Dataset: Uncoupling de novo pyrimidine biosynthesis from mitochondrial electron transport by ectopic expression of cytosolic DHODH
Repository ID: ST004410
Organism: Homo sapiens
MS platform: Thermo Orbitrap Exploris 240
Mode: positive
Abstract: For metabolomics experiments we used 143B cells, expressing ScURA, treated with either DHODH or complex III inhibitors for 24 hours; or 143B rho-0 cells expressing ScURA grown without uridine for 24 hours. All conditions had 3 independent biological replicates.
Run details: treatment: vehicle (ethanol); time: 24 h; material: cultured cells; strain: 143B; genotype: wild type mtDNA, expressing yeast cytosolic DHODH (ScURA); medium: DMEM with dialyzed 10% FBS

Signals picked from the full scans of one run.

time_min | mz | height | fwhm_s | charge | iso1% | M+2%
1.12 | 78.280 | 2.5e5 | 10 | - | - | -
1.12 | 78.504 | 2.5e5 | 11 | - | - | -
1.12 | 84.509 | 2.4e5 | 13 | - | - | -
1.12 | 473.318 | 2.2e5 | 6 | - | - | -
1.12 | 87.288 | 1.9e5 | 10 | - | - | -
1.12 | 90.067 | 1.9e5 | 9 | - | - | -
1.12 | 429.373 | 1.9e5 | 11 | - | - | -
1.12 | 748.549 | 1.8e5 | 6 | - | - | -
1.12 | 824.617 | 1.8e5 | 7 | - | - | -
1.12 | 800.580 | 1.7e5 | 8 | - | - | -
1.12 | 438.321 | 1.5e5 | 6 | - | - | -
1.12 | 75.609 | 1.4e5 | 10 | - | - | -
1.12 | 452.395 | 1.3e5 | 12 | - | - | -
1.12 | 816.571 | 1.2e5 | 6 | - | - | -
1.12 | 190.147 | 1.1e5 | 6 | - | - | -
1.12 | 688.528 | 1.1e5 | 5 | - | - | -
1.12 | 92.734 | 1.1e5 | 5 | - | - | -
1.12 | 548.346 | 1.0e5 | 7 | - | - | -
1.12 | 183.139 | 1.0e5 | 7 | - | - | -
1.12 | 816.592 | 1.0e5 | 6 | - | - | -
1.12 | 774.627 | 8.7e4 | 6 | - | - | -
1.13 | 87.400 | 1.0e6 | 10 | - | - | -
1.13 | 768.556 | 5.9e5 | 14 | - | - | -
1.13 | 778.538 | 5.6e5 | 12 | 1 | 50 | -
1.13 | 87.512 | 4.8e5 | 11 | - | - | -
1.13 | 716.523 | 4.4e5 | 12 | 1 | 46 | -
1.13 | 796.587 | 4.4e5 | 10 | 1 | 52 | -
1.13 | 838.631 | 3.9e5 | 10 | - | - | -
1.13 | 297.082 | 3.8e5 | 12 | - | - | -
1.13 | 795.574 | 2.9e5 | 7 | - | - | -
1.13 | 650.440 | 2.6e5 | 14 | - | - | -
1.13 | 673.528 | 2.4e5 | 14 | - | - | -
1.13 | 729.591 | 2.3e5 | 15 | 1 | 50 | -
1.13 | 800.617 | 2.3e5 | 14 | 1 | 57 | -
1.13 | 89.954 | 2.3e5 | 10 | - | - | -
1.13 | 383.218 | 2.3e5 | 17 | - | - | -
1.13 | 750.565 | 2.1e5 | 10 | - | - | -
1.13 | 690.507 | 2.0e5 | 10 | - | - | -
1.13 | 738.508 | 2.0e5 | 12 | - | - | -
1.13 | 684.203 | 1.9e5 | 13 | 1 | 65 | -
